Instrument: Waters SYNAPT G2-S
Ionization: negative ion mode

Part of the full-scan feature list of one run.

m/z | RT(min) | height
590.345 | 9.97 | 1.1e5
530.324 | 9.97 | 4.0e4
255.233 | 9.97 | 2.0e4
662.275 | 9.97 | 1.5e4
552.329 | 9.97 | 8.8e3
997.622 | 9.97 | 8.3e3
305.249 | 9.97 | 6.5e3
492.308 | 9.97 | 4.9e3
525.364 | 10.00 | 1.7e4
540.330 | 10.02 | 3.5e5
480.309 | 10.02 | 1.6e5
584.319 | 10.02 | 4.7e4
612.260 | 10.02 | 3.9e4
786.530 | 10.02 | 1.5e4
526.293 | 10.02 | 8.4e3
608.318 | 10.02 | 5.3e3
502.292 | 10.05 | 3.2e4
325.184 | 10.07 | 6.5e4
697.354 | 10.07 | 9.0e3
740.269 | 10.10 | 1.1e4
640.345 | 10.11 | 1.6e5
590.345 | 10.11 | 2.5e4
530.324 | 10.11 | 1.3e4
337.205 | 10.11 | 5.4e3
452.278 | 10.13 | 2.3e6
552.202 | 10.13 | 5.3e5
927.542 | 10.13 | 8.3e4
520.264 | 10.13 | 2.3e4
550.208 | 10.13 | 1.6e4
997.622 | 10.13 | 1.4e4
766.465 | 10.13 | 7.5e3
592.195 | 10.13 | 6.1e3
744.482 | 10.13 | 4.8e3
1115.611 | 10.13 | 4.8e3
255.233 | 10.15 | 6.4e4
526.293 | 10.15 | 5.0e3
947.607 | 10.17 | 1.3e5
973.623 | 10.17 | 1.9e4
578.217 | 10.17 | 1.2e4
478.293 | 10.18 | 2.1e5
786.529 | 10.18 | 2.3e4
975.636 | 10.18 | 9.3e3
820.513 | 10.18 | 4.8e3
540.329 | 10.20 | 1.7e6
480.308 | 10.20 | 1.1e6
1035.658 | 10.20 | 5.5e4
612.259 | 10.20 | 5.0e4
481.256 | 10.20 | 5.6e3
610.334 | 10.22 | 4.0e4
566.345 | 10.23 | 2.4e5
506.324 | 10.23 | 1.0e5
528.308 | 10.23 | 1.8e4
638.275 | 10.23 | 1.6e4
812.545 | 10.23 | 7.3e3
1061.673 | 10.23 | 6.9e3
524.298 | 10.30 | 2.1e4
447.302 | 10.31 | 9.2e3
578.218 | 10.33 | 2.9e5
379.315 | 10.33 | 2.1e5
979.573 | 10.33 | 4.5e4
957.591 | 10.33 | 2.7e4
479.240 | 10.33 | 2.4e4
576.223 | 10.33 | 9.1e3
973.622 | 10.33 | 7.6e3
880.595 | 10.33 | 7.6e3
425.320 | 10.33 | 7.3e3
618.210 | 10.33 | 5.6e3
792.480 | 10.33 | 4.8e3
478.293 | 10.35 | 1.7e6
281.248 | 10.35 | 4.5e4
546.280 | 10.35 | 1.7e4
628.345 | 10.35 | 5.5e3
291.200 | 10.37 | 2.7e5
999.638 | 10.37 | 3.9e4
307.195 | 10.37 | 8.1e3
414.264 | 10.37 | 7.6e3
900.660 | 10.37 | 6.6e3
436.282 | 10.38 | 3.3e4
812.545 | 10.38 | 1.4e4
301.166 | 10.38 | 8.3e3
528.308 | 10.38 | 6.2e3
566.345 | 10.40 | 6.3e5
506.324 | 10.40 | 3.7e5
638.275 | 10.40 | 4.7e4
1087.690 | 10.40 | 1.3e4
438.297 | 10.40 | 6.6e3
556.316 | 10.40 | 5.3e3
634.332 | 10.40 | 4.8e3
466.293 | 10.42 | 7.1e3
592.361 | 10.43 | 5.7e3
596.392 | 10.46 | 1.2e4
536.371 | 10.46 | 6.7e3
466.329 | 10.48 | 9.4e3
592.324 | 10.48 | 4.9e3
536.298 | 10.50 | 1.5e4
526.350 | 10.50 | 1.1e4
249.150 | 10.51 | 3.1e4
303.200 | 10.51 | 1.5e4
643.317 | 10.51 | 8.1e3
504.308 | 10.55 | 1.5e4
624.350 | 10.55 | 1.5e4
554.345 | 10.57 | 1.6e4
494.324 | 10.57 | 8.8e3
339.200 | 10.58 | 3.6e4
466.293 | 10.60 | 8.8e4
642.361 | 10.60 | 2.6e4
566.218 | 10.60 | 9.3e3
592.360 | 10.62 | 1.3e4
532.340 | 10.62 | 7.3e3
295.228 | 10.62 | 7.2e3
340.203 | 10.65 | 7.2e3
599.318 | 10.66 | 1.8e5
554.345 | 10.68 | 6.8e4
494.324 | 10.68 | 4.0e4
638.365 | 10.68 | 8.1e3
626.275 | 10.68 | 7.2e3
442.295 | 10.70 | 7.1e3
552.366 | 10.70 | 5.8e3
479.220 | 10.73 | 5.6e3
360.254 | 10.73 | 5.3e3
275.201 | 10.75 | 1.7e4
619.317 | 10.75 | 6.9e3
489.276 | 10.75 | 4.9e3
492.309 | 10.75 | 4.8e3
336.254 | 10.77 | 1.5e4
642.360 | 10.80 | 3.6e5
742.285 | 10.80 | 2.5e4
431.263 | 10.83 | 9.5e3
970.553 | 10.83 | 5.5e3
480.308 | 10.88 | 3.6e5
580.233 | 10.88 | 5.1e4
283.264 | 10.88 | 2.5e4
573.206 | 10.88 | 1.9e4
548.295 | 10.88 | 9.6e3
664.416 | 10.88 | 5.7e3
969.550 | 10.91 | 9.6e3
251.202 | 10.93 | 9.7e3
350.269 | 10.93 | 7.6e3
541.269 | 10.93 | 5.1e3
612.350 | 10.95 | 4.7e4
457.279 | 10.97 | 1.4e4
325.217 | 10.97 | 1.3e4
568.360 | 10.98 | 9.5e4
508.339 | 10.98 | 4.5e4
640.290 | 10.98 | 9.5e3
473.281 | 11.01 | 1.4e6
457.250 | 11.01 | 8.1e3
301.217 | 11.03 | 1.2e6
305.215 | 11.03 | 2.2e5
257.227 | 11.03 | 7.4e4
369.204 | 11.03 | 2.5e4
506.323 | 11.03 | 6.8e3
418.295 | 11.05 | 1.8e4
573.206 | 11.08 | 1.3e4
1003.667 | 11.08 | 5.7e3
480.308 | 11.10 | 2.1e6
580.233 | 11.10 | 4.7e5
283.264 | 11.10 | 5.3e4
961.621 | 11.10 | 3.8e4
983.603 | 11.10 | 2.8e4
578.238 | 11.10 | 1.4e4
548.295 | 11.13 | 1.3e4
312.254 | 11.15 | 2.8e4
594.339 | 11.15 | 9.8e3
524.297 | 11.15 | 9.2e3
297.243 | 11.15 | 6.2e3
277.217 | 11.17 | 1.1e5
444.310 | 11.17 | 1.3e4
311.295 | 11.21 | 8.7e3
606.248 | 11.21 | 5.1e3
568.360 | 11.23 | 4.5e5
508.339 | 11.23 | 2.8e5
506.323 | 11.23 | 6.9e4
640.290 | 11.23 | 2.7e4
1091.719 | 11.23 | 6.0e3
315.232 | 11.25 | 3.5e4
271.227 | 11.26 | 1.6e4
327.233 | 11.28 | 3.2e6
283.243 | 11.28 | 4.6e5
850.593 | 11.28 | 7.7e4
427.157 | 11.28 | 6.1e4
338.269 | 11.28 | 5.6e4
489.311 | 11.28 | 2.3e4
395.219 | 11.28 | 2.1e4
677.452 | 11.28 | 1.7e4
229.196 | 11.28 | 1.7e4
191.180 | 11.28 | 1.4e4
249.186 | 11.28 | 5.2e3
440.315 | 11.30 | 9.7e3
326.269 | 11.31 | 4.7e4
681.293 | 11.31 | 1.6e4
539.350 | 11.33 | 6.8e3
575.326 | 11.35 | 5.2e3
321.207 | 11.38 | 4.8e3
297.243 | 11.39 | 1.6e4
303.232 | 11.41 | 2.9e6
259.243 | 11.41 | 5.2e4
403.157 | 11.41 | 4.4e4
371.219 | 11.41 | 4.1e4
464.313 | 11.41 | 3.1e4
826.594 | 11.41 | 9.5e3
416.316 | 11.41 | 5.9e3
205.196 | 11.41 | 5.5e3
352.285 | 11.43 | 3.8e4
399.253 | 11.43 | 7.0e3
564.328 | 11.45 | 1.2e4
426.300 | 11.45 | 8.9e3
329.248 | 11.48 | 9.9e5
429.172 | 11.48 | 2.7e4
489.311 | 11.48 | 2.2e4
397.235 | 11.48 | 1.7e4
285.258 | 11.48 | 9.1e3
279.233 | 11.53 | 2.7e6
379.157 | 11.53 | 6.1e4
347.219 | 11.53 | 2.8e4
494.323 | 11.53 | 1.2e4
581.452 | 11.53 | 9.6e3
319.230 | 11.53 | 9.1e3
194.906 | 11.53 | 7.2e3
293.179 | 11.53 | 5.2e3
367.227 | 11.56 | 4.8e4
578.344 | 11.61 | 6.6e3
329.248 | 11.63 | 1.6e5
285.258 | 11.63 | 1.0e4
397.235 | 11.63 | 6.6e3
466.329 | 11.63 | 5.2e3
241.217 | 11.63 | 5.2e3
471.331 | 11.65 | 5.3e3
355.263 | 11.66 | 1.3e5
412.288 | 11.66 | 7.6e3
354.300 | 11.68 | 5.2e3
305.248 | 11.70 | 2.7e5
405.172 | 11.70 | 1.2e4
373.235 | 11.70 | 6.4e3
267.233 | 11.71 | 1.7e4
299.258 | 11.71 | 5.6e3
551.327 | 11.78 | 5.4e3
402.300 | 11.81 | 6.2e3
427.284 | 11.81 | 6.0e3
305.248 | 11.85 | 5.7e4
577.343 | 11.85 | 9.3e3
277.122 | 11.85 | 5.5e3
541.366 | 11.85 | 4.8e3
331.264 | 11.86 | 8.5e4
368.316 | 11.86 | 6.8e3
313.238 | 11.93 | 7.0e3
357.279 | 11.96 | 3.6e5
299.259 | 11.96 | 3.8e4
425.266 | 11.96 | 9.0e3
457.204 | 11.96 | 7.7e3
394.332 | 11.96 | 7.2e3
494.324 | 11.96 | 6.2e3
255.233 | 11.98 | 1.2e6
355.158 | 11.98 | 8.0e4
216.854 | 11.98 | 2.0e4
323.220 | 11.98 | 1.5e4
194.906 | 11.98 | 1.3e4
199.851 | 11.98 | 4.8e3
354.301 | 11.99 | 1.6e4
281.249 | 12.03 | 1.6e6
349.235 | 12.03 | 1.8e4
381.173 | 12.05 | 5.6e4
307.264 | 12.13 | 6.1e4
407.189 | 12.13 | 7.1e3
333.280 | 12.26 | 4.9e3
269.248 | 12.34 | 1.7e4
369.173 | 12.34 | 7.0e3
295.263 | 12.39 | 7.1e3
425.305 | 12.66 | 1.1e4
165.979 | 12.66 | 6.4e3
489.258 | 12.67 | 2.0e4
351.251 | 12.73 | 9.5e3
283.264 | 12.74 | 5.3e5
383.188 | 12.74 | 5.8e4
116.928 | 12.74 | 4.6e4
216.853 | 12.74 | 1.1e4
194.906 | 12.74 | 1.1e4
117.929 | 12.74 | 5.0e3
309.279 | 12.76 | 8.3e4
409.309 | 12.76 | 8.1e3
409.204 | 12.76 | 5.0e3
165.979 | 12.79 | 7.0e3
443.246 | 12.86 | 2.1e4
507.367 | 12.98 | 7.5e3
407.294 | 13.36 | 1.5e5
135.971 | 13.36 | 6.4e3
141.924 | 13.39 | 9.3e4
251.132 | 13.39 | 2.3e4
142.924 | 13.39 | 9.5e3
295.158 | 13.39 | 9.5e3
265.147 | 13.41 | 3.2e5
216.854 | 13.41 | 3.1e5
293.178 | 13.41 | 7.3e4
316.778 | 13.41 | 7.1e4
217.854 | 13.41 | 5.4e4
279.163 | 13.41 | 5.3e4
200.857 | 13.41 | 5.2e4
421.225 | 13.41 | 4.1e4
305.215 | 13.41 | 3.8e4
214.859 | 13.41 | 2.1e4
309.174 | 13.41 | 1.7e4
218.853 | 13.41 | 1.6e4
319.231 | 13.41 | 1.4e4
307.194 | 13.41 | 1.1e4
263.132 | 13.41 | 8.5e3
337.205 | 13.41 | 7.5e3
353.199 | 13.41 | 6.8e3
161.914 | 13.41 | 6.1e3
291.199 | 13.41 | 4.8e3
234.820 | 13.42 | 1.4e5
199.851 | 13.42 | 1.3e5
116.928 | 13.42 | 1.1e5
134.895 | 13.42 | 5.0e4
236.817 | 13.42 | 4.3e4
299.776 | 13.42 | 4.3e4
136.892 | 13.42 | 1.6e4
99.926 | 13.42 | 1.1e4
624.221 | 13.42 | 1.1e4
197.857 | 13.42 | 1.0e4
117.929 | 13.42 | 9.4e3
338.760 | 13.42 | 7.3e3
201.850 | 13.42 | 5.6e3
599.318 | 13.44 | 1.4e5
699.242 | 13.44 | 2.1e4
524.297 | 13.44 | 1.2e4
256.846 | 13.46 | 8.1e3
524.276 | 13.46 | 5.3e3
739.234 | 13.46 | 4.9e3
194.906 | 13.47 | 5.6e3
280.621 | 13.49 | 5.2e3
317.129 | 13.61 | 4.9e3
792.856 | 13.69 | 7.9e3
860.843 | 13.69 | 6.6e3
928.829 | 13.69 | 5.8e3
248.960 | 13.71 | 4.9e4
316.947 | 13.71 | 4.6e4
112.986 | 13.71 | 3.7e4
384.934 | 13.71 | 3.4e4
452.921 | 13.71 | 3.2e4
520.908 | 13.71 | 2.7e4
588.896 | 13.71 | 2.6e4
180.973 | 13.71 | 1.5e4
656.883 | 13.71 | 1.3e4
724.869 | 13.71 | 9.6e3
604.869 | 13.73 | 5.2e3
322.886 | 13.99 | 8.3e3
340.859 | 13.99 | 5.7e3
174.956 | 14.04 | 2.6e4
304.914 | 14.04 | 1.6e4
320.886 | 14.04 | 4.9e3
130.966 | 14.06 | 5.9e3
242.943 | 14.07 | 4.7e3
